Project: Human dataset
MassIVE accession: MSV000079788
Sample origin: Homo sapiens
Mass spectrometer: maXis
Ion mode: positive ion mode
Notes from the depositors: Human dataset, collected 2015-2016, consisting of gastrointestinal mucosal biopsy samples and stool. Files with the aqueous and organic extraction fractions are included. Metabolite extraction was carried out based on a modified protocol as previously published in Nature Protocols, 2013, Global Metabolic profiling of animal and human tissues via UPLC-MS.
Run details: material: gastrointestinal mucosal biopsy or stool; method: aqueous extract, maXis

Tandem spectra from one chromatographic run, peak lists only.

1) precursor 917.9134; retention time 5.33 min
#1 217.1409=100
#2 129.1049=58
#3 172.1180=35
#4 136.0785=26
#5 245.1356=21
#6 212.1064=19
#7 230.1180=16
#8 297.1975=16
#9 227.1075=15
#10 169.1004=12

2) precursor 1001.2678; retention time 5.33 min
#1 217.1407=100
#2 129.1049=33
#3 172.1185=31
#4 245.1359=23
#5 218.1426=13
#6 136.0780=13
#7 212.1071=11
#8 740.4035=10
#9 325.1911=10
#10 227.1077=9

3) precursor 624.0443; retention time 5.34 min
#1 622.0418=100
#2 540.0154=12
#3 477.9975=4
#4 558.0256=3
#5 476.0006=3
#6 455.9958=3
#7 393.9778=2
#8 331.9590=2

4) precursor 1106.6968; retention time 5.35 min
#1 217.1407=100
#2 129.1041=76
#3 172.1162=55
#4 329.1522=40
#5 240.1032=36
#6 166.0898=35
#7 190.0566=31
#8 245.1334=31
#9 219.1384=25
#10 155.0815=25

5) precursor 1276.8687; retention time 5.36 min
#1 485.2370=100
#2 136.0756=95
#3 129.1032=91
#4 766.2072=85
#5 668.1910=62
#6 339.1660=62
#7 256.1294=59
#8 230.1149=57
#9 329.1534=50
#10 462.1101=50

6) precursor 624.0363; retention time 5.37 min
#1 622.0344=100
#2 540.0092=12
#3 477.9926=6
#4 558.0192=4
#5 393.9724=3
#6 475.9960=3
#7 624.0375=2
#8 455.9899=2

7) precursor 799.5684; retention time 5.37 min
#1 136.0767=100
#2 129.1026=71
#3 166.0869=50
#4 120.0826=49
#5 110.0721=36
#6 292.0785=31
#7 190.0546=31
#8 465.1349=28
#9 230.1155=28
#10 173.0914=28

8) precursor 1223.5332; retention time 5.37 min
#1 217.1383=100
#2 129.1037=43
#3 233.1288=30
#4 172.1184=29
#5 324.1528=29
#6 218.1420=26
#7 270.1448=26
#8 245.1343=24
#9 260.1078=22
#10 297.1918=19

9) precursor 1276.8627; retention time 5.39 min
#1 129.1019=100
#2 766.2035=76
#3 308.0886=73
#4 256.1288=69
#5 467.2230=60
#6 136.0753=58
#7 238.1183=54
#8 110.0712=53
#9 738.2188=53
#10 329.1473=53

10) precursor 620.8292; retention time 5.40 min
#1 540.0057=100
#2 477.9893=40
#3 558.0155=34
#4 475.9927=27
#5 393.9695=21
#6 455.9871=21
#7 413.9766=17
#8 415.9720=16
#9 331.9537=14
#10 541.0073=11

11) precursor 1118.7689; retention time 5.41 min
#1 465.1278=100
#2 305.0977=48
#3 536.1644=43
#4 431.1398=41
#5 292.0779=38
#6 408.1047=37
#7 485.2346=33
#8 104.0531=31
#9 129.1019=28
#10 136.0752=26

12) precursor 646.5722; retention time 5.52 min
#1 136.0758=100
#2 120.0800=91
#3 110.0705=65
#4 446.2592=59
#5 266.1222=52
#6 129.0645=44
#7 248.1595=44
#8 379.1777=41
#9 147.1125=38
#10 349.2057=37

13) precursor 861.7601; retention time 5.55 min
#1 136.0762=100
#2 120.0807=66
#3 129.1025=54
#4 166.0854=38
#5 110.0728=32
#6 292.0784=24
#7 465.1295=23
#8 276.1705=22
#9 197.1291=21
#10 216.0977=21

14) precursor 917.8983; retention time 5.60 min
#1 217.1364=100
#2 129.1026=65
#3 172.1155=51
#4 136.0752=49
#5 245.1318=36
#6 230.1137=31
#7 120.0801=28
#8 212.1015=27
#9 166.0849=26
#10 223.1066=21

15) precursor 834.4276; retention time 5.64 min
#1 136.0757=100
#2 129.1020=63
#3 197.1258=41
#4 120.0813=38
#5 189.0843=36
#6 159.0913=29
#7 185.1692=29
#8 104.0548=28
#9 173.1261=27
#10 227.1073=27

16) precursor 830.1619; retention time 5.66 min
#1 136.0759=100
#2 120.0804=79
#3 129.1022=75
#4 171.1465=56
#5 284.1235=45
#6 183.1464=44
#7 199.1469=43
#8 187.1465=37
#9 110.0732=37
#10 329.1854=36

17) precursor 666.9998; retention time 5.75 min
#1 622.0267=100
#2 623.0295=14
#3 353.9512=11
#4 540.0057=9
#5 110.0708=8
#6 152.0536=8
#7 159.0916=8
#8 558.0118=7
#9 120.0801=6
#10 624.0342=6

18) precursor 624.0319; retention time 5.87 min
#1 622.0291=100
#2 540.0046=12
#3 477.9883=5
#4 558.0143=4
#5 393.9693=3
#6 455.9857=3
#7 475.9923=3
#8 413.9739=3
#9 624.0312=2

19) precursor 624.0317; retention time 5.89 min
#1 622.0292=100
#2 540.0049=11
#3 477.9881=5
#4 558.0146=4
#5 393.9687=3
#6 475.9917=3
#7 455.9854=3
#8 413.9757=2

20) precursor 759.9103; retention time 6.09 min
#1 129.1022=100
#2 110.0698=80
#3 136.0754=52
#4 166.0580=41
#5 159.0939=40
#6 120.0798=38
#7 228.1359=37
#8 737.3860=35
#9 307.1444=33
#10 201.1245=32

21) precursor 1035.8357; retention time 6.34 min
#1 136.0764=100
#2 159.0912=91
#3 120.0814=76
#4 229.1004=74
#5 339.1970=58
#6 129.1045=54
#7 153.1014=51
#8 675.3329=44
#9 101.0734=39
#10 201.1046=38

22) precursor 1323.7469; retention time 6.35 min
#1 129.1008=100
#2 228.1702=39
#3 243.1308=37
#4 217.1041=35
#5 231.1667=34
#6 215.1359=34
#7 356.2278=34
#8 357.1755=32
#9 201.1203=31
#10 244.0921=31

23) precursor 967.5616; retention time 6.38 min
#1 129.1020=100
#2 120.0799=75
#3 233.1647=52
#4 215.1023=40
#5 231.1691=39
#6 136.0753=33
#7 187.1074=32
#8 356.2282=32
#9 201.1202=31
#10 240.1312=28

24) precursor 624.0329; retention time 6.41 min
#1 622.0292=100
#2 540.0052=11
#3 477.9883=5
#4 558.0156=4
#5 475.9903=3
#6 393.9691=3
#7 455.9850=3
#8 624.0330=2

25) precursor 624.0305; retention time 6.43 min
#1 622.0290=100
#2 540.0046=13
#3 477.9879=6
#4 558.0145=5
#5 393.9700=4
#6 455.9852=4
#7 475.9925=4
#8 413.9766=3
#9 624.0322=3
#10 331.9520=2

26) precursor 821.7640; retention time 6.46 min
#1 129.1011=100
#2 136.0763=48
#3 120.0804=44
#4 159.0905=33
#5 110.0692=31
#6 213.0897=28
#7 821.7572=26
#8 130.0649=25
#9 185.0939=24
#10 227.1029=22

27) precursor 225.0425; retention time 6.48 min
#1 225.0418=100
#2 209.0125=83
#3 191.0015=49
#4 207.0321=44
#5 192.0016=25
#6 208.0324=24
#7 210.0103=23
#8 211.0081=22
#9 133.0134=14
#10 192.9983=11

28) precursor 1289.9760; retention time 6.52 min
#1 233.1639=100
#2 243.1338=98
#3 129.1020=97
#4 187.1068=81
#5 231.1700=68
#6 120.0813=66
#7 215.1390=62
#8 159.0892=54
#9 215.1019=53
#10 244.0907=49

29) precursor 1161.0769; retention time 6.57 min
#1 129.1024=100
#2 215.0976=37
#3 120.0808=37
#4 233.1648=27
#5 187.1066=27
#6 356.2275=23
#7 261.1585=23
#8 243.1293=23
#9 228.1698=22
#10 231.1681=21

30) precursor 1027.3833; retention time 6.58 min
#1 129.1017=100
#2 120.0803=62
#3 136.0748=53
#4 228.1306=46
#5 159.0940=36
#6 217.1353=35
#7 286.1451=33
#8 186.1229=29
#9 169.0971=27
#10 253.0917=27

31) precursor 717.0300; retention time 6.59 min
#1 129.1020=100
#2 110.0707=70
#3 136.0760=64
#4 120.0805=44
#5 102.0566=26
#6 201.1209=24
#7 258.1040=24
#8 159.0910=23
#9 121.0844=23
#10 240.1319=22

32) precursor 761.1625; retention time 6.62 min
#1 129.1019=100
#2 120.0801=61
#3 102.0553=37
#4 217.1357=35
#5 110.0710=30
#6 136.0742=28
#7 203.1008=23
#8 231.0964=22
#9 159.0956=21
#10 186.1235=21

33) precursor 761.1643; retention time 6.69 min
#1 129.1026=100
#2 120.0801=55
#3 136.0758=48
#4 110.0724=26
#5 173.1298=26
#6 300.1574=24
#7 199.1797=23
#8 244.0925=22
#9 201.1226=21
#10 159.0900=19

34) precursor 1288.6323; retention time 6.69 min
#1 129.1032=100
#2 120.0803=85
#3 284.1230=60
#4 136.0742=55
#5 685.1052=43
#6 656.5965=41
#7 227.1029=39
#8 110.0714=38
#9 171.1120=37
#10 656.3416=37

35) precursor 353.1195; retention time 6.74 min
#1 195.0155=100
#2 186.0100=46
#3 204.0208=36
#4 177.0045=30
#5 167.9990=20
#6 149.0255=15
#7 130.0120=14
#8 223.0470=13
#9 209.0316=8
#10 121.0064=8

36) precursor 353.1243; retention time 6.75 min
#1 195.0180=100
#2 186.0124=47
#3 204.0232=33
#4 177.0067=27
#5 168.0012=19
#6 149.0273=18
#7 130.0136=11
#8 223.0497=10
#9 121.0077=8
#10 112.0029=7

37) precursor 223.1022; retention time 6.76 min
#1 149.0293=100
#2 121.0325=22
#3 150.0310=20

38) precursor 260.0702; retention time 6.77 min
#1 195.0176=100
#2 149.0276=50
#3 130.0132=47
#4 204.0219=45
#5 186.0125=29
#6 121.0068=26
#7 225.0481=20
#8 177.0058=20
#9 181.0201=20
#10 102.9963=19

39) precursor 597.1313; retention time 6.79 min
#1 299.0634=100
#2 281.0530=49
#3 269.0355=18
#4 317.0752=17
#5 251.0273=13
#6 393.0495=13
#7 300.0672=12
#8 318.0762=9
#9 233.0142=9
#10 282.0557=8

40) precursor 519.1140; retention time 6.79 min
#1 269.0364=100
#2 251.0246=93
#3 315.0329=77
#4 225.0441=70
#5 207.0359=63
#6 233.0143=58
#7 297.0227=54
#8 333.0443=45
#9 243.0570=42
#10 189.0230=37

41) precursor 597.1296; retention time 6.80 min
#1 299.0623=100
#2 281.0515=46
#3 317.0733=28
#4 300.0672=17
#5 269.0366=15
#6 251.0255=13
#7 233.0119=11
#8 393.0511=10
#9 282.0527=8
#10 375.0404=7

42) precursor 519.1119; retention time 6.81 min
#1 315.0328=100
#2 251.0260=80
#3 269.0376=51
#4 297.0236=51
#5 225.0458=45
#6 233.0129=44
#7 317.0345=33
#8 207.0334=31
#9 333.0448=31
#10 189.0226=28

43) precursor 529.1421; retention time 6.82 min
#1 307.0493=100
#2 325.0611=98
#3 269.0345=57
#4 251.0240=55
#5 207.0355=44
#6 233.0115=39
#7 225.0455=29
#8 149.0257=25
#9 243.0559=25
#10 189.0214=17

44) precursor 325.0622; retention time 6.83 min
#1 149.0244=100
#2 243.0572=31
#3 189.0242=30
#4 177.0564=19
#5 207.0316=18
#6 225.0456=17
#7 150.0307=15
#8 251.0235=15
#9 130.0098=15
#10 167.9998=14

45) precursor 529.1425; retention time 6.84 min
#1 325.0622=100
#2 269.0369=96
#3 307.0526=95
#4 251.0247=67
#5 233.0125=45
#6 207.0356=29
#7 225.0478=27
#8 326.0658=27
#9 308.0562=19
#10 189.0237=18

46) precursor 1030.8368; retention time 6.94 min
#1 159.0919=100
#2 475.2864=91
#3 347.2268=73
#4 245.0950=71
#5 344.1641=66
#6 120.0807=55
#7 737.4187=49
#8 574.3527=38
#9 542.2267=36
#10 147.1124=35

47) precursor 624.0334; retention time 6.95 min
#1 622.0297=100
#2 540.0059=11
#3 477.9886=5
#4 558.0165=4
#5 393.9695=3
#6 475.9925=3
#7 455.9870=2

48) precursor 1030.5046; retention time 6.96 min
#1 159.0911=100
#2 344.1630=94
#3 245.0951=63
#4 475.2856=58
#5 120.0803=50
#6 347.2285=41
#7 104.0533=37
#8 542.2249=36
#9 560.2363=32
#10 574.3530=31

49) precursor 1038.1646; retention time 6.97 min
#1 245.0956=100
#2 104.0531=54
#3 129.1012=46
#4 1038.1614=33
#5 120.0780=31
#6 344.1613=28
#7 347.2290=28
#8 159.0900=28
#9 147.1122=26
#10 431.1988=24

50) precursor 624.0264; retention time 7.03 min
#1 622.0238=100
#2 540.0000=11
#3 477.9843=4
#4 393.9653=4
#5 558.0106=3
#6 455.9821=2
#7 624.0260=2
#8 475.9877=2

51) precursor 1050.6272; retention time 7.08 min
#1 244.0912=100
#2 120.0804=35
#3 136.0746=32
#4 226.0823=32
#5 229.0794=30
#6 129.1022=28
#7 159.0921=27
#8 227.1005=27
#9 133.0599=25
#10 357.1714=25

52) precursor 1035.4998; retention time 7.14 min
#1 159.0919=100
#2 120.0804=69
#3 136.0751=49
#4 129.1010=41
#5 110.0713=37
#6 130.0663=27
#7 515.2647=26
#8 217.0817=25
#9 235.1084=25
#10 204.0874=24

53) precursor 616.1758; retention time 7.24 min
#1 616.1743=100
#2 557.1620=36
#3 558.1661=7
#4 614.1791=6
#5 559.1664=5
#6 498.1504=5
#7 555.1618=3
#8 556.1680=3
#9 543.1512=2
#10 512.1633=2

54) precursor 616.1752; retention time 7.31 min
#1 616.1754=100
#2 557.1617=45
#3 558.1646=17
#4 614.1772=7
#5 498.1487=6
#6 555.1663=4
#7 559.1669=4
#8 543.1450=2
#9 499.1515=2
#10 556.1693=2

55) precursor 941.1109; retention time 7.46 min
#1 129.1011=100
#2 120.0798=68
#3 173.0934=30
#4 169.1328=28
#5 157.1329=27
#6 136.0777=25
#7 132.0796=24
#8 187.0697=24
#9 318.1423=22
#10 373.1972=22

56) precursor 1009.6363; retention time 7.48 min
#1 120.0804=100
#2 136.0754=82
#3 183.1495=68
#4 326.1698=58
#5 244.0921=54
#6 795.4073=48
#7 129.1029=47
#8 907.4863=47
#9 315.1281=44
#10 794.4056=43

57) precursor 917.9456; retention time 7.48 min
#1 136.0755=100
#2 120.0808=90
#3 129.1017=72
#4 326.1708=58
#5 315.1288=32
#6 244.0916=30
#7 204.1353=30
#8 794.3972=24
#9 284.1953=24
#10 171.1106=22

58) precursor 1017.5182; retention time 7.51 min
#1 129.1019=100
#2 136.0761=69
#3 120.0805=32
#4 159.0887=32
#5 286.1374=28
#6 104.0549=26
#7 313.1892=26
#8 173.0959=25
#9 266.1201=25
#10 341.2115=25

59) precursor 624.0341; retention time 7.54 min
#1 622.0291=100
#2 540.0047=12
#3 477.9879=5
#4 558.0148=4
#5 475.9921=3
#6 393.9688=3
#7 624.0320=3
#8 455.9864=3

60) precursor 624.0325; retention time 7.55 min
#1 622.0294=100
#2 540.0051=14
#3 477.9886=6
#4 558.0146=5
#5 455.9874=3
#6 393.9706=3
#7 413.9758=3
#8 475.9931=3
#9 415.9716=2
#10 624.0337=2

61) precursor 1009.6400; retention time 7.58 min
#1 120.0801=100
#2 136.0749=79
#3 129.1011=63
#4 326.1699=52
#5 315.1286=49
#6 183.1494=47
#7 217.0613=40
#8 244.0932=39
#9 284.1945=36
#10 454.2285=36

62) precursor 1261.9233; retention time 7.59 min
#1 129.1024=100
#2 315.1276=96
#3 326.1707=83
#4 204.1332=76
#5 794.4031=72
#6 136.0742=71
#7 1091.6156=54
#8 317.2125=52
#9 242.1531=50
#10 1020.5680=50

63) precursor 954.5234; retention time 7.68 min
#1 129.1018=100
#2 136.0755=72
#3 209.0958=60
#4 110.0702=60
#5 159.0896=59
#6 120.0808=41
#7 272.1286=40
#8 201.1210=32
#9 200.1378=31
#10 138.0569=30

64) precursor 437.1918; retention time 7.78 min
#1 437.1921=100
#2 303.1212=4
#3 315.0399=3
#4 236.9963=3
#5 154.9938=3
#6 243.0909=3
#7 435.2259=3
#8 312.0516=3
#9 317.0046=3
#10 376.1781=3

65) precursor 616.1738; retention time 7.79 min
#1 616.1749=100
#2 557.1599=31
#3 558.1697=9
#4 556.1683=9
#5 614.1785=8
#6 437.1866=7
#7 498.1501=7
#8 543.1417=7
#9 477.9893=6
#10 329.9528=6

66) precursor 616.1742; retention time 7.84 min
#1 616.1746=100
#2 557.1613=45
#3 558.1601=18
#4 498.1464=15
#5 614.1766=12
#6 555.1652=10
#7 244.1737=10
#8 499.1651=9
#9 539.9989=9
#10 141.1063=8

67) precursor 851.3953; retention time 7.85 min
#1 437.1912=100
#2 438.1936=32
#3 120.0797=14
#4 439.1976=9
#5 110.0723=7
#6 129.1047=7
#7 136.0762=7
#8 247.1124=5
#9 270.1439=5
#10 138.0552=5

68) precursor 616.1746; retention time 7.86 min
#1 616.1739=100
#2 557.1606=26
#3 558.1649=18
#4 614.1793=11
#5 543.1404=9
#6 136.0657=8
#7 369.1904=8
#8 555.1639=8
#9 336.8851=8
#10 253.0208=8

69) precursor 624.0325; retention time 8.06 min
#1 622.0291=100
#2 540.0052=12
#3 477.9889=5
#4 558.0143=4
#5 393.9695=3
#6 475.9926=3
#7 455.9867=3
#8 413.9743=2
#9 415.9698=2
#10 624.0340=2

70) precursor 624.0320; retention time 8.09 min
#1 622.0295=100
#2 540.0045=13
#3 477.9877=5
#4 558.0158=4
#5 475.9921=3
#6 393.9689=3
#7 455.9858=2
#8 624.0320=2

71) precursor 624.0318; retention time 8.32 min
#1 622.0289=100
#2 540.0052=11
#3 477.9878=4
#4 558.0157=4
#5 475.9924=3
#6 393.9702=3
#7 624.0336=2
#8 331.9535=2
#9 413.9761=2

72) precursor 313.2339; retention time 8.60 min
#1 313.2347=100
#2 282.2838=10
#3 94.9617=8
#4 188.1160=8
#5 225.0439=7
#6 199.0754=6
#7 134.1266=6
#8 231.9467=6
#9 161.0024=6
#10 225.1168=6

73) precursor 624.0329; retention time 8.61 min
#1 622.0287=100
#2 540.0050=11
#3 477.9878=5
#4 558.0153=4
#5 393.9694=3
#6 475.9931=3
#7 455.9862=2
#8 624.0318=2

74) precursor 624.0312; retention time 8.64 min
#1 622.0292=100
#2 540.0049=10
#3 477.9895=4
#4 558.0135=4
#5 475.9930=3
#6 393.9698=3
#7 455.9858=2
#8 413.9755=2
#9 624.0320=2

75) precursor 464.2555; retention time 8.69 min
#1 308.3295=100
#2 330.3119=34
#3 309.3304=23
#4 348.3188=14
#5 109.1009=10
#6 346.2958=8
#7 290.2852=7
#8 349.3312=7
#9 245.0762=7
#10 210.2182=5

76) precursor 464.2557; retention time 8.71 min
#1 308.3297=100
#2 330.3112=45
#3 309.3320=21
#4 182.1911=9
#5 344.3034=9
#6 331.3133=8
#7 348.3285=7
#8 464.2545=7
#9 217.1714=6
#10 220.0722=6

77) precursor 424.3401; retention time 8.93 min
#1 424.3397=100
#2 144.0999=24
#3 161.1366=16
#4 295.1875=16
#5 312.2658=16
#6 184.0718=16
#7 177.1665=15
#8 104.1085=14
#9 339.2239=14
#10 165.1270=14

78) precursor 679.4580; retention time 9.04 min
#1 679.4576=100
#2 120.0803=16
#3 184.0701=16
#4 249.1246=15
#5 211.1040=12
#6 455.9733=11
#7 110.0700=11
#8 104.0536=11
#9 483.2763=10
#10 159.2066=10

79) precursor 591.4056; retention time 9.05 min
#1 591.4048=100
#2 219.1768=10
#3 94.9540=9
#4 184.0736=8
#5 372.9541=8
#6 368.2398=8
#7 443.2072=7
#8 342.0561=7
#9 319.2983=7
#10 281.1595=7

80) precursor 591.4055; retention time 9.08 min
#1 591.4075=100
#2 218.1011=12
#3 184.0722=11
#4 341.1671=11
#5 171.0489=8
#6 332.0139=7
#7 95.0896=7
#8 387.4296=7
#9 317.9926=7
#10 330.2054=7

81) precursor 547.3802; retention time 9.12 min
#1 547.3785=100
#2 184.0742=38
#3 493.9975=16
#4 415.1960=15
#5 212.1711=13
#6 517.9344=12
#7 349.9725=12
#8 185.0425=11
#9 365.3239=11
#10 238.1544=11

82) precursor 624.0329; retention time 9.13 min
#1 622.0291=100
#2 540.0043=12
#3 558.0149=4
#4 477.9885=4
#5 475.9922=3
#6 624.0301=3
#7 393.9694=3
#8 455.9860=2
#9 331.9532=2
#10 413.9752=2

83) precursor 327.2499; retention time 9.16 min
#1 327.2479=100
#2 310.3118=27
#3 259.0415=11
#4 115.0744=10
#5 268.1418=10
#6 121.1048=10
#7 239.8876=10
#8 241.1978=10
#9 228.9023=10
#10 154.9071=10

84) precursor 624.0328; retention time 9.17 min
#1 622.0295=100
#2 540.0055=12
#3 477.9889=5
#4 558.0157=4
#5 393.9694=3
#6 455.9872=3
#7 475.9928=3
#8 624.0335=2

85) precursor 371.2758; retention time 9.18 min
#1 371.2759=100
#2 166.0658=10
#3 120.0941=8
#4 270.9320=8
#5 316.9372=7
#6 271.9319=7
#7 352.1885=7
#8 213.1189=7
#9 313.2076=7
#10 152.1462=7

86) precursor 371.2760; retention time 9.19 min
#1 371.2750=100
#2 149.0240=26
#3 314.2088=14
#4 229.9259=13
#5 254.9340=13
#6 299.9895=13
#7 247.9415=12
#8 151.0278=12
#9 161.9876=11
#10 166.0069=11

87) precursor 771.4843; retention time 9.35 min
#1 771.4827=100
#2 184.0721=38
#3 110.0694=18
#4 199.1061=15
#5 240.1360=14
#6 245.1356=14
#7 179.0485=13
#8 159.1012=13
#9 279.1133=12
#10 92.1013=12

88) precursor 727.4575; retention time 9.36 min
#1 727.4602=100
#2 102.0529=18
#3 402.2323=13
#4 339.2055=12
#5 191.0871=12
#6 632.1614=11
#7 424.2524=11
#8 339.1616=11
#9 333.6819=10
#10 120.0807=10

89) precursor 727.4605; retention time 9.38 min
#1 727.4550=100
#2 724.4031=11
#3 184.0748=10
#4 151.0937=9
#5 465.0288=9
#6 474.7194=8
#7 278.1280=8
#8 282.9287=7
#9 339.1546=7
#10 600.0663=7

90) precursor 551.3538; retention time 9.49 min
#1 551.3533=100
#2 184.0742=11
#3 118.9510=4
#4 425.2250=4
#5 127.9942=4
#6 149.0289=3
#7 111.0418=3
#8 199.1006=3
#9 498.5893=3
#10 112.0516=3

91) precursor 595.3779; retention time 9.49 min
#1 595.3794=100
#2 317.2098=21
#3 317.1208=19
#4 301.1392=13
#5 319.2236=13
#6 334.1796=11
#7 371.1597=9
#8 149.0264=9
#9 196.0329=9
#10 245.0751=9

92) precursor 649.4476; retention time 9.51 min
#1 184.0728=100
#2 649.4455=72
#3 375.2583=7
#4 465.3590=5
#5 339.1555=5
#6 371.1577=4
#7 509.3838=4
#8 294.9465=4
#9 394.1923=4
#10 184.1162=4

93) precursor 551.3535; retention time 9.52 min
#1 551.3510=100
#2 184.0720=45
#3 154.9393=9
#4 207.9981=8
#5 401.3917=8
#6 395.8041=7
#7 350.0319=7
#8 272.9675=7
#9 207.1287=7
#10 139.0677=7

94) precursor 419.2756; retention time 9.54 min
#1 419.2765=100
#2 293.1339=10
#3 179.0034=6
#4 181.0570=6
#5 294.1357=6
#6 198.8876=5
#7 333.1812=5
#8 304.2010=4
#9 369.1177=4
#10 344.1549=4

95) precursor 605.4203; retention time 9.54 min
#1 605.4197=100
#2 342.3078=12
#3 178.0738=10
#4 162.8996=9
#5 325.2668=8
#6 184.0727=8
#7 469.6958=7
#8 313.1972=7
#9 560.9489=7
#10 149.0265=7

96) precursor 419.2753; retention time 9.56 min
#1 419.2748=100
#2 142.0583=5
#3 333.1656=5
#4 191.9935=4
#5 337.2207=4
#6 135.0813=4
#7 293.1337=4
#8 395.1282=4
#9 149.0192=3
#10 168.0286=3

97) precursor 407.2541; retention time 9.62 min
#1 169.0260=100
#2 112.9998=48
#3 234.2896=12
#4 164.9329=10
#5 271.8847=9
#6 327.8112=9
#7 225.0510=9
#8 251.8962=9
#9 383.1570=9
#10 158.1549=9

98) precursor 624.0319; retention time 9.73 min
#1 622.0286=100
#2 540.0045=11
#3 477.9879=5
#4 558.0140=4
#5 475.9916=3
#6 455.9857=3
#7 624.0322=3
#8 393.9684=2

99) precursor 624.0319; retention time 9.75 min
#1 622.0289=100
#2 540.0045=13
#3 558.0134=5
#4 477.9885=5
#5 393.9686=4
#6 475.9931=3
#7 455.9861=2
#8 413.9742=2
#9 415.9718=2
#10 624.0314=2

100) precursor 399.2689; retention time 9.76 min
#1 399.2687=100
#2 115.9652=88
#3 117.9577=26
#4 133.9685=25
#5 118.9660=21
#6 316.9795=20
#7 247.9376=18
#8 170.9960=18
#9 229.9207=17
#10 393.9651=16
